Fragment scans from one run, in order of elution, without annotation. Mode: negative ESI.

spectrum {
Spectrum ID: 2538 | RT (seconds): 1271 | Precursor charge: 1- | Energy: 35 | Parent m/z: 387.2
peak;m/z;height (%)
1;145.1;3
2;163.1;53
3;164.1;10
4;205.0;3
5;206.2;14
6;207.0;100
7;208.2;7
8;221.1;3
9;223.1;12
10;224.1;9
11;225.1;16
12;226.9;3
13;248.0;18
14;266.0;4
15;289.0;3
16;318.0;6
17;318.9;5
18;319.9;3
19;326.3;3
20;327.4;5
21;328.9;8
22;341.0;20
23;341.9;13
24;344.1;13
25;348.0;14
26;350.0;9
27;368.6;7
28;369.3;38
}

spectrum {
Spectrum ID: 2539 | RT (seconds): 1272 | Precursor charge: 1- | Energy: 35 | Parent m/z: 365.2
peak;m/z;height (%)
1;161.0;14
2;175.0;9
3;184.0;2
4;201.0;3
5;218.8;3
6;297.1;4
7;305.1;41
8;305.9;10
9;306.8;17
10;308.1;5
11;308.8;8
12;319.0;11
13;319.9;21
14;320.8;81
15;321.9;14
16;323.0;5
17;328.0;3
18;346.0;27
19;347.1;100
20;348.2;17
}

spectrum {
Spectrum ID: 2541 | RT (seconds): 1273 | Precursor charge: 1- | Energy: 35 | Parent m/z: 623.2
peak;m/z;height (%)
1;545.1;11
2;577.0;100
3;578.1;7
}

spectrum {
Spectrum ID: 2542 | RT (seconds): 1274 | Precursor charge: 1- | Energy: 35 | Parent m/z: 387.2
peak;m/z;height (%)
1;113.0;5
2;142.9;4
3;163.1;67
4;164.1;13
5;178.9;3
6;189.0;2
7;205.8;7
8;207.0;100
9;208.1;15
10;223.0;11
11;224.1;12
12;225.2;10
13;247.1;5
14;248.0;10
15;249.1;2
16;302.8;4
17;307.2;3
18;317.7;5
19;318.9;6
20;326.4;3
21;329.0;6
22;341.0;13
23;342.1;5
24;344.1;20
25;347.9;19
26;368.6;13
27;369.3;38
28;370.2;6
}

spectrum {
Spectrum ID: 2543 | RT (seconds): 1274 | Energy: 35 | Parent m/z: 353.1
peak;m/z;height (%)
1;179.0;4
2;191.0;100
3;192.0;7
4;249.1;9
5;293.9;2
6;295.0;5
7;297.0;3
}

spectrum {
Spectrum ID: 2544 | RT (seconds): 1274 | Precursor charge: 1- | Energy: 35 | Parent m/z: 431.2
peak;m/z;height (%)
1;161.0;5
2;179.1;17
3;207.0;4
4;223.1;4
5;224.8;8
6;270.0;3
7;304.0;4
8;342.2;4
9;347.9;11
10;351.1;3
11;362.8;5
12;363.8;3
13;383.9;5
14;385.0;100
15;386.1;21
16;412.9;2
}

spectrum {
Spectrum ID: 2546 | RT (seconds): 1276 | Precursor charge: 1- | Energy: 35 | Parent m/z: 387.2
peak;m/z;height (%)
1;160.9;3
2;163.0;52
3;164.1;7
4;205.3;6
5;206.1;5
6;207.0;100
7;208.0;9
8;223.0;8
9;224.0;8
10;225.1;4
11;236.1;2
12;242.5;3
13;248.0;10
14;265.2;3
15;292.0;2
16;296.1;3
17;318.7;11
18;326.0;2
19;327.6;3
20;328.9;6
21;340.7;11
22;342.7;5
23;343.9;8
24;347.9;12
25;350.9;3
26;368.4;2
27;369.1;25
}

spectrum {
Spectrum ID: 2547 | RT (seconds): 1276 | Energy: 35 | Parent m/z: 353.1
peak;m/z;height (%)
1;179.0;4
2;190.9;100
3;191.9;8
4;248.9;9
5;294.9;7
6;296.9;2
}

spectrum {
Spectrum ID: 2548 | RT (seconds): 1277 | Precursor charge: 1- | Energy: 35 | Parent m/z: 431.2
peak;m/z;height (%)
1;161.0;2
2;178.9;8
3;207.0;2
4;222.9;3
5;225.0;7
6;304.1;4
7;347.9;9
8;363.1;5
9;385.1;100
10;386.0;23
}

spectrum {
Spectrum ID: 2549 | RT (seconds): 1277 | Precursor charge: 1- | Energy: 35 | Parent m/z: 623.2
peak;m/z;height (%)
1;306.2;2
2;402.0;4
3;545.2;13
4;546.1;2
5;554.2;6
6;554.8;3
7;562.8;3
8;563.7;3
9;575.4;8
10;577.0;100
11;578.0;10
12;578.8;2
13;604.2;4
}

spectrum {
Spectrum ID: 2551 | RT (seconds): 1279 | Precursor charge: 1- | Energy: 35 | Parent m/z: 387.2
peak;m/z;height (%)
1;118.9;4
2;163.0;56
3;164.0;6
4;179.1;3
5;206.0;5
6;207.0;100
7;208.2;14
8;223.0;8
9;224.1;9
10;224.9;9
11;247.0;4
12;247.9;9
13;249.2;2
14;287.1;3
15;318.1;2
16;318.8;10
17;319.7;2
18;328.8;5
19;341.2;9
20;342.0;3
21;344.1;8
22;347.8;11
23;349.0;2
24;351.1;4
25;368.1;5
26;369.2;30
27;370.2;7
}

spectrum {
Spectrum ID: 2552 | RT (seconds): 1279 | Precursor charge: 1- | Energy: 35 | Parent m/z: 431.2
peak;m/z;height (%)
1;161.1;3
2;179.0;9
3;223.0;5
4;224.8;4
5;347.9;6
6;362.9;5
7;385.0;100
8;386.0;24
}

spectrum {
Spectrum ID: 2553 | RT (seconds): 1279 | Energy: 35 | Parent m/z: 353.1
peak;m/z;height (%)
1;179.0;3
2;191.0;100
3;192.0;7
4;249.0;7
5;294.0;2
6;294.9;4
7;297.0;2
}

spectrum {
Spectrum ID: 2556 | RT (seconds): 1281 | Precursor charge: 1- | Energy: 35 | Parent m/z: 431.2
peak;m/z;height (%)
1;179.0;3
2;223.0;4
3;385.0;100
4;386.0;19
}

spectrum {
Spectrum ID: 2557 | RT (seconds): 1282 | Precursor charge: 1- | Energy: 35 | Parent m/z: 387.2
peak;m/z;height (%)
1;143.1;6
2;163.1;52
3;164.1;2
4;179.0;4
5;206.2;6
6;207.0;100
7;208.0;3
8;223.0;5
9;224.1;17
10;225.0;11
11;247.0;4
12;247.9;16
13;249.3;2
14;296.0;3
15;297.7;2
16;317.8;2
17;318.8;12
18;320.0;3
19;328.9;4
20;341.0;35
21;342.0;12
22;344.0;15
23;348.0;18
24;349.9;3
25;367.8;3
26;369.1;32
27;370.1;5
28;386.8;2
}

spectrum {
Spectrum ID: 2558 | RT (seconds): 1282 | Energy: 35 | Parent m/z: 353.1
peak;m/z;height (%)
1;178.9;5
2;191.0;100
3;192.0;7
4;249.0;11
5;293.8;2
6;294.8;7
7;296.9;3
}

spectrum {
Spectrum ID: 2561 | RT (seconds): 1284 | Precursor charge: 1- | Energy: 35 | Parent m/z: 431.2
peak;m/z;height (%)
1;223.0;4
2;347.8;3
3;385.0;100
4;386.0;19
}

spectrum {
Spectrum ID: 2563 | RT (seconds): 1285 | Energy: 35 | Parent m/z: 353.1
peak;m/z;height (%)
1;178.9;4
2;191.0;100
3;192.1;8
4;249.0;8
5;293.9;3
6;294.9;7
7;297.0;3
}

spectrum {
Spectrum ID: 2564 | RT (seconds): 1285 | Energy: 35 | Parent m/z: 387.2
peak;m/z;height (%)
1;163.1;79
2;164.1;9
3;179.0;9
4;205.0;7
5;206.1;24
6;207.1;100
7;207.9;12
8;223.1;25
9;224.0;37
10;225.0;21
11;247.0;8
12;248.0;28
13;288.9;8
14;318.1;17
15;318.8;21
16;319.9;12
17;327.2;8
18;328.9;20
19;330.9;9
20;341.0;51
21;342.0;36
22;343.0;14
23;344.0;34
24;347.8;47
25;349.9;29
26;351.2;8
27;369.1;48
28;370.5;13
}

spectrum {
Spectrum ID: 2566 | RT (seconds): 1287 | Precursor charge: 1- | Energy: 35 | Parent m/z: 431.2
peak;m/z;height (%)
1;223.0;4
2;385.0;100
3;386.0;19
}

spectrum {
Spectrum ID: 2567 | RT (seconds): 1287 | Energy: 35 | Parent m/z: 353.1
peak;m/z;height (%)
1;179.0;4
2;190.9;100
3;192.1;10
4;249.0;10
5;293.8;3
6;294.9;6
7;296.9;2
}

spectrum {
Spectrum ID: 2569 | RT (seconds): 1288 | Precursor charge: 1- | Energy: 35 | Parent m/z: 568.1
peak;m/z;height (%)
1;181.0;3
2;207.0;20
3;304.1;21
4;324.7;4
5;347.7;100
6;392.6;2
7;414.8;5
8;416.2;2
9;432.9;2
10;484.0;2
11;492.3;3
12;498.8;2
13;500.5;8
14;503.2;2
15;509.0;8
16;520.6;24
17;521.7;28
18;523.0;8
19;529.1;3
}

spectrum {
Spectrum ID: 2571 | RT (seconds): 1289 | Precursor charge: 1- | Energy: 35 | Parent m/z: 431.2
peak;m/z;height (%)
1;223.1;4
2;385.1;100
3;386.0;18
}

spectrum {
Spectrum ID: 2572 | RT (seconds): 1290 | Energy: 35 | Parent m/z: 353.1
peak;m/z;height (%)
1;179.0;4
2;190.9;100
3;191.9;10
4;249.0;8
5;293.9;2
6;295.0;7
7;296.8;4
}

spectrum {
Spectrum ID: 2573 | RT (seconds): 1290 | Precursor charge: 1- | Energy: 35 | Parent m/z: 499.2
peak;m/z;height (%)
1;256.8;8
2;258.9;16
3;261.3;9
4;281.1;13
5;285.0;8
6;293.9;8
7;316.8;23
8;318.1;9
9;362.7;10
10;366.1;12
11;380.0;13
12;382.3;8
13;411.2;24
14;415.1;12
15;415.9;54
16;418.1;30
17;429.2;10
18;431.0;36
19;431.9;14
20;441.9;11
21;442.9;100
22;452.1;35
23;453.0;81
24;454.0;63
25;455.2;51
26;456.8;17
27;480.1;8
28;481.0;10
}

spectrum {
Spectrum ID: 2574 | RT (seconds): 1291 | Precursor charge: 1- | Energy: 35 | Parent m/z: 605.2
peak;m/z;height (%)
1;207.0;5
2;218.9;100
3;219.9;7
4;304.3;5
5;363.8;5
6;380.3;3
7;381.0;3
8;383.2;2
9;385.0;15
10;452.8;4
11;469.4;3
12;470.6;4
13;484.2;2
14;534.5;2
15;535.6;4
16;536.6;3
17;558.0;10
18;559.0;3
19;559.9;4
20;561.1;5
21;567.6;3
22;584.9;8
23;586.1;4
24;587.6;5
}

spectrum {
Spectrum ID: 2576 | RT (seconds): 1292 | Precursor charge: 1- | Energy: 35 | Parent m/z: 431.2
peak;m/z;height (%)
1;223.1;4
2;385.0;100
3;386.0;18
}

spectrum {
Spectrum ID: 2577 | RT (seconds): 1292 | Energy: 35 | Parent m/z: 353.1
peak;m/z;height (%)
1;178.9;3
2;191.0;100
3;192.0;7
4;249.1;8
5;294.0;3
6;295.0;7
7;297.0;3
}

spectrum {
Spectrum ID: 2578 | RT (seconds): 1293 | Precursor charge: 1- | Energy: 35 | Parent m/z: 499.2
peak;m/z;height (%)
1;219.0;15
2;258.9;17
3;310.9;9
4;316.8;33
5;329.1;9
6;362.0;8
7;362.9;8
8;408.1;23
9;411.3;24
10;415.1;9
11;416.0;53
12;423.3;8
13;427.1;12
14;429.8;9
15;430.7;27
16;435.8;8
17;440.9;8
18;442.9;100
19;451.0;11
20;452.8;73
21;453.7;14
22;454.8;31
23;457.0;30
24;462.2;8
25;470.0;15
26;479.7;14
27;480.7;15
28;481.5;9
}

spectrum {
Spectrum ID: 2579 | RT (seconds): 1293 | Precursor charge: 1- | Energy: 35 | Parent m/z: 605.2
peak;m/z;height (%)
1;218.9;100
2;219.8;4
3;385.1;24
4;386.0;5
5;426.4;2
6;467.7;5
7;502.4;3
8;515.3;5
9;521.3;5
10;525.0;2
11;536.1;3
12;536.9;3
13;558.0;14
14;559.0;22
15;559.7;4
16;560.4;2
17;586.1;3
}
